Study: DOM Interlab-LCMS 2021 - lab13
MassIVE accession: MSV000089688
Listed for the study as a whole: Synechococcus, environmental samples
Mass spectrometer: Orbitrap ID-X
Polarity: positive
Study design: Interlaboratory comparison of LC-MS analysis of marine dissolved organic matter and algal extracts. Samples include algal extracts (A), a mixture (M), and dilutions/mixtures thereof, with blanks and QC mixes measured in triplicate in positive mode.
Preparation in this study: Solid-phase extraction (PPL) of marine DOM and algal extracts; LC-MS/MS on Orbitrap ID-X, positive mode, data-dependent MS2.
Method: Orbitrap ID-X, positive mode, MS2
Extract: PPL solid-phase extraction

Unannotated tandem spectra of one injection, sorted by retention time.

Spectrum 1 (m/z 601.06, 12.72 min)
87.13=6%;89.15=100%;90.15=5%;130.22=10%;133.22=91%;134.22=6%;173.54=4%;177.29=28%;178.29=3%;221.36=7%;283.46=4%;327.53=5%;371.60=4%;415.67=92%;416.67=23%;584.02=4%;601.06=35%

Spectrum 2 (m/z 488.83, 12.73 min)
71.12=51%;81.15=59%;95.18=70%;97.20=30%;105.11=24%;107.19=30%;109.21=50%;121.22=41%;123.24=35%;133.23=32%;135.25=26%;137.27=66%;155.30=71%;167.27=26%;173.54=40%;183.32=44%;236.29=22%;251.40=36%;383.65=23%;421.75=16%;425.69=16%;439.74=15%;440.68=42%;453.71=19%;453.76=100%;454.77=32%;458.71=27%;471.74=17%;471.79=61%;472.80=34%;488.79=19%

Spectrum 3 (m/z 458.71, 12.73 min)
95.18=13%;109.21=16%;119.20=7%;121.22=7%;123.24=5%;135.25=10%;149.28=10%;163.31=6%;173.55=7%;191.37=22%;192.26=7%;205.40=9%;208.27=3%;222.26=27%;236.29=90%;237.29=8%;254.32=3%;315.49=7%;362.57=7%;377.64=8%;380.60=12%;391.67=4%;409.70=4%;426.65=3%;440.68=100%;441.68=26%;441.76=4%;458.71=21%;458.75=3%

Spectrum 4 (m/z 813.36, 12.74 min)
95.18=4%;173.55=9%;239.47=7%;313.58=100%;314.59=26%;465.71=5%;539.82=16%;540.83=7%;552.05=39%;553.05=26%

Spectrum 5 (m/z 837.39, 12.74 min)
95.18=8%;107.19=3%;109.21=6%;121.22=3%;123.24=3%;146.85=4%;173.54=4%;191.19=3%;239.47=8%;245.47=5%;263.50=13%;313.56=4%;313.58=100%;314.59=32%;337.61=45%;338.61=13%;465.72=5%;539.82=15%;540.83=8%;563.85=5%;564.85=5%;576.07=24%;577.08=24%

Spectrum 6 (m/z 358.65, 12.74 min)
69.14=63%;71.16=24%;83.17=34%;95.18=50%;97.20=52%;109.21=38%;155.26=39%;179.32=26%;263.50=60%;281.53=51%;291.52=69%;294.51=56%;309.55=100%;312.53=50%;327.58=84%;341.61=24%;358.70=10%

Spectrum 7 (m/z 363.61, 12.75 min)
69.14=6%;71.16=7%;89.15=27%;95.18=6%;109.21=7%;127.20=8%;133.22=14%;151.25=9%;173.54=13%;195.32=20%;213.40=10%;331.56=9%;345.59=5%;345.62=7%;363.44=8%;363.56=7%;363.61=100%;363.65=5%

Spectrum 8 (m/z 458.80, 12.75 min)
81.15=14%;95.18=21%;109.21=31%;119.20=13%;121.22=17%;123.24=13%;135.25=16%;149.28=18%;163.31=13%;173.54=15%;191.37=19%;205.40=15%;222.26=36%;236.29=100%;237.29=17%;315.49=13%;331.59=17%;377.64=22%;380.60=16%;391.67=12%;405.70=5%;409.70=21%;410.70=5%;423.73=6%;440.68=99%;441.68=52%;441.76=10%;458.71=25%

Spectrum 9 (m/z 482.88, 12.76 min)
71.16=6%;85.19=4%;87.13=4%;89.15=73%;95.18=5%;107.19=4%;109.21=6%;123.24=4%;133.22=51%;135.25=4%;170.29=7%;173.54=11%;177.29=17%;239.39=5%;283.46=100%;284.46=14%;465.84=12%;466.84=7%;482.80=4%;482.88=7%

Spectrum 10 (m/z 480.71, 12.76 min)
81.15=5%;83.17=4%;89.15=5%;95.18=7%;107.19=4%;109.21=7%;121.22=6%;123.24=5%;133.23=5%;135.25=4%;161.29=4%;163.24=7%;173.30=4%;183.28=4%;215.23=5%;243.25=3%;275.31=4%;283.45=6%;402.67=8%;420.63=6%;430.69=3%;431.67=4%;431.71=4%;439.68=6%;439.72=3%;445.73=3%;463.76=5%;480.71=100%;480.75=4%;480.78=19%;480.81=7%

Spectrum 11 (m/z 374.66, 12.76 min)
95.18=9%;109.21=7%;111.15=6%;121.22=7%;223.43=15%;247.45=8%;265.48=21%;275.47=18%;279.51=7%;293.50=87%;294.51=14%;297.54=7%;311.53=100%;312.53=17%;325.56=36%;326.56=7%

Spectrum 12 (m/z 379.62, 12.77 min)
71.16=2%;89.15=16%;95.18=5%;107.19=3%;109.21=6%;121.22=4%;123.24=4%;133.22=8%;135.25=3%;151.25=2%;173.55=5%;195.32=23%;347.57=3%;347.60=5%;361.63=3%;363.67=3%;379.62=100%;379.66=8%

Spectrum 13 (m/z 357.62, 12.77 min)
69.14=25%;81.15=38%;95.18=44%;109.21=36%;121.22=33%;135.25=24%;275.47=33%;279.51=26%;289.50=46%;291.52=26%;293.50=74%;307.53=100%;308.54=25%;309.55=23%;311.53=32%;339.59=20%

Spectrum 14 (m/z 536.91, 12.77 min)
81.15=7%;95.18=9%;97.20=4%;109.21=5%;121.22=5%;135.25=7%;173.54=9%;184.26=5%;247.49=5%;265.52=20%;266.52=6%;281.57=36%;282.56=100%;299.36=3%;299.60=38%;339.63=21%;340.63=5%;357.65=14%;358.66=5%;501.82=5%;536.83=5%;536.86=4%;536.90=6%

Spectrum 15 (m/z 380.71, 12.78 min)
71.16=6%;81.15=7%;89.15=67%;95.18=10%;109.21=8%;123.24=7%;133.22=34%;151.25=6%;165.29=6%;177.29=7%;195.32=100%;196.32=9%;299.50=6%;331.56=11%;349.58=7%;363.67=8%;380.63=30%;380.66=3%

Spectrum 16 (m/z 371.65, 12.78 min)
81.15=15%;95.18=19%;109.21=15%;111.15=22%;115.19=9%;121.22=11%;135.25=9%;141.23=10%;143.21=10%;155.26=13%;265.48=45%;275.47=35%;293.50=100%;307.53=10%;311.53=80%;325.56=50%

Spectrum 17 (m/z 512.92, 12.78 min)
89.15=69%;90.15=3%;130.22=6%;133.22=69%;134.22=4%;173.54=3%;177.29=18%;221.36=3%;239.39=5%;283.46=5%;327.53=100%;328.53=20%;495.88=4%;512.92=13%

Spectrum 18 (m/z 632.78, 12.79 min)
91.15=23%;93.16=8%;105.17=8%;107.19=8%;109.21=9%;133.23=9%;149.19=7%;173.54=7%;173.55=38%;223.28=59%;225.27=14%;285.29=45%;286.29=9%;297.38=9%;299.36=15%;301.34=12%;341.36=11%;345.32=22%;355.42=64%;356.42=22%;357.40=67%;358.40=14%;359.38=100%;360.39=29%;371.47=58%;372.47=11%;415.45=42%;416.45=16%;419.41=9%;429.51=8%;431.50=15%;432.50=8%;475.47=7%;563.63=13%;632.97=30%;633.02=16%

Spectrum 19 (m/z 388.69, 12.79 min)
69.14=88%;81.15=55%;83.17=55%;95.18=64%;97.20=43%;109.21=39%;111.15=40%;115.19=52%;121.22=37%;129.22=57%;139.25=81%;143.21=38%;149.17=39%;171.31=85%;245.47=75%;263.50=80%;327.61=100%

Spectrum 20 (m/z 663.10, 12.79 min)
95.18=3%;97.20=4%;107.19=7%;125.22=6%;135.21=5%;142.26=4%;152.26=3%;153.24=7%;170.29=62%;171.29=5%;189.30=4%;244.40=18%;313.58=49%;314.59=8%;439.64=3%;482.86=100%;483.87=32%;495.76=6%;607.99=3%

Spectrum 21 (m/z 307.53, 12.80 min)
67.12=27%;71.16=19%;81.15=38%;83.17=20%;93.16=18%;95.18=31%;107.19=27%;109.21=26%;121.22=17%;173.55=20%;177.30=19%;247.45=20%;275.47=100%;289.50=35%;307.53=73%;307.57=19%

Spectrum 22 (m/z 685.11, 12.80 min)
81.15=1%;95.18=1%;97.28=1%;109.21=1%;111.23=1%;119.20=2%;121.22=1%;123.24=1%;146.85=1%;146.86=2%;149.24=1%;156.88=1%;159.27=2%;160.12=1%;173.27=1%;173.54=1%;173.55=1%;210.32=6%;212.21=1%;253.37=1%;428.61=6%;497.80=14%;498.81=4%;635.95=1%;650.02=1%;685.11=100%

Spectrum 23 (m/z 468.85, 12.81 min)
89.15=61%;133.22=44%;177.29=15%;195.32=3%;239.39=4%;283.46=100%;284.46=11%;451.81=4%;468.85=4%

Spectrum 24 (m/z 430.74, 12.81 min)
81.15=11%;95.18=14%;109.21=11%;121.22=7%;123.20=12%;123.24=7%;289.50=26%;303.53=13%;307.53=7%;321.56=22%;331.56=100%;332.56=17%;349.58=14%;363.61=66%;363.65=3%;364.62=13%;381.64=15%;395.67=10%;399.67=10%;413.70=4%;430.69=4%;430.75=46%

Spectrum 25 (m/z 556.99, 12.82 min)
87.13=3%;89.15=88%;90.15=4%;130.22=8%;133.22=84%;134.22=6%;173.54=5%;177.29=26%;221.36=5%;283.46=6%;327.53=6%;371.60=100%;372.60=22%;539.95=4%;556.99=27%

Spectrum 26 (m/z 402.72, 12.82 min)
69.14=9%;81.15=10%;95.18=17%;109.21=18%;111.12=6%;121.22=8%;123.24=8%;129.15=100%;139.14=28%;157.17=50%;185.26=68%;203.33=12%;217.25=13%;259.41=19%;303.53=14%;307.57=14%;321.56=13%;325.54=9%;335.59=11%;353.56=7%;353.62=15%;385.68=5%;402.67=5%

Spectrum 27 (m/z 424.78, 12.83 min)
89.15=50%;130.22=5%;133.22=42%;151.25=4%;177.29=7%;195.32=4%;239.39=100%;240.39=9%;365.56=4%

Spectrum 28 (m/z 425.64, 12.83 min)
89.15=76%;90.15=17%;95.18=4%;109.21=3%;133.22=54%;134.22=19%;151.25=6%;173.54=4%;177.29=8%;178.29=5%;195.32=4%;239.39=100%;240.39=78%;281.41=6%;365.56=20%;408.75=5%;425.64=100%

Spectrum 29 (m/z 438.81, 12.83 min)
69.14=4%;71.16=9%;81.15=3%;85.19=7%;87.13=8%;89.15=58%;95.18=4%;107.19=3%;109.21=5%;121.22=3%;133.22=49%;151.25=5%;177.29=8%;195.32=3%;239.39=100%;240.39=9%;421.77=22%;422.77=5%;438.73=11%

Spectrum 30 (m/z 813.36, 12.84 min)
95.18=4%;109.21=3%;173.54=5%;239.47=7%;313.58=100%;314.59=26%;465.71=5%;539.82=15%;540.83=7%;552.05=39%;553.05=26%

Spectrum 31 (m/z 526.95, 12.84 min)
71.16=7%;85.19=5%;87.13=5%;89.15=79%;95.18=5%;103.14=3%;109.21=5%;130.21=4%;133.22=80%;134.22=6%;173.54=10%;177.29=21%;221.36=4%;239.39=5%;283.46=5%;327.53=100%;328.53=19%;477.79=3%;509.91=20%;510.91=10%;526.80=4%;526.84=8%;526.95=18%

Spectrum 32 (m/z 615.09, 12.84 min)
85.19=3%;87.13=10%;89.15=100%;90.15=4%;95.18=4%;107.19=3%;131.20=3%;133.22=89%;134.22=5%;146.86=4%;173.27=3%;173.54=4%;177.29=23%;221.36=10%;283.45=3%;327.52=4%;371.60=3%;415.67=82%;416.67=15%;598.05=15%;599.06=8%;614.95=7%;615.09=46%

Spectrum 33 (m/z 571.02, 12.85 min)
85.19=6%;87.13=8%;89.15=98%;90.15=5%;119.20=5%;130.22=6%;133.22=95%;134.22=6%;173.54=5%;173.55=6%;177.29=26%;221.36=6%;283.45=6%;327.53=6%;371.60=100%;372.60=22%;535.89=3%;553.98=14%;554.99=9%;570.87=13%;570.92=4%;571.02=33%

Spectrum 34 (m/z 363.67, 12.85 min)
69.14=5%;71.16=7%;89.15=100%;90.15=5%;95.18=5%;107.18=6%;123.24=5%;133.22=48%;151.25=18%;173.54=5%;173.55=9%;177.29=10%;195.32=88%;196.32=7%;331.56=5%;363.61=32%;363.65=3%

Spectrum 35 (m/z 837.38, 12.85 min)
95.18=7%;109.21=4%;123.24=3%;173.54=4%;239.47=6%;245.47=8%;263.50=10%;313.58=100%;314.59=30%;337.61=50%;338.61=13%;539.82=14%;540.83=7%;563.85=5%;564.85=4%;576.08=27%;577.08=25%;622.09=3%

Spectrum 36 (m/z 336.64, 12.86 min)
71.16=7%;73.10=11%;85.19=4%;89.15=63%;95.18=4%;107.18=5%;109.21=4%;117.17=8%;130.22=8%;133.22=14%;151.25=100%;152.25=5%;173.54=4%;173.55=4%;179.27=3%;305.51=6%;336.60=3%

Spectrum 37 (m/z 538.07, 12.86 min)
173.54=6%;281.57=33%;282.56=100%;283.56=19%;299.60=34%;300.61=6%;537.87=9%;538.07=27%

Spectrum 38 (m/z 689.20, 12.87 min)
85.19=8%;87.13=13%;89.15=100%;97.20=5%;117.21=6%;130.22=10%;131.20=4%;133.22=76%;134.22=4%;173.54=8%;173.55=3%;175.27=3%;177.29=24%;221.36=7%;257.50=10%;301.57=5%;503.81=30%;504.81=8%;672.16=27%;673.16=13%;689.20=52%;689.27=3%

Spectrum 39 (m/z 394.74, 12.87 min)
69.14=8%;71.16=20%;81.15=9%;83.17=8%;85.19=13%;87.13=32%;89.15=60%;95.18=10%;97.20=9%;109.21=9%;133.22=35%;133.23=7%;195.32=100%;196.32=8%;245.47=8%;263.50=8%;377.70=35%;378.70=9%;394.66=29%;394.69=5%;394.74=4%

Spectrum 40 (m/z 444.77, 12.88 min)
81.11=8%;95.18=15%;107.19=22%;109.21=84%;115.15=7%;123.17=8%;123.24=18%;127.24=33%;133.23=42%;151.26=62%;155.22=51%;179.28=21%;183.32=64%;197.31=13%;201.35=100%;211.34=58%;219.38=20%;319.58=15%;347.60=14%;379.66=10%;397.65=20%;397.69=7%;398.66=5%;405.67=5%;405.70=7%;411.72=7%
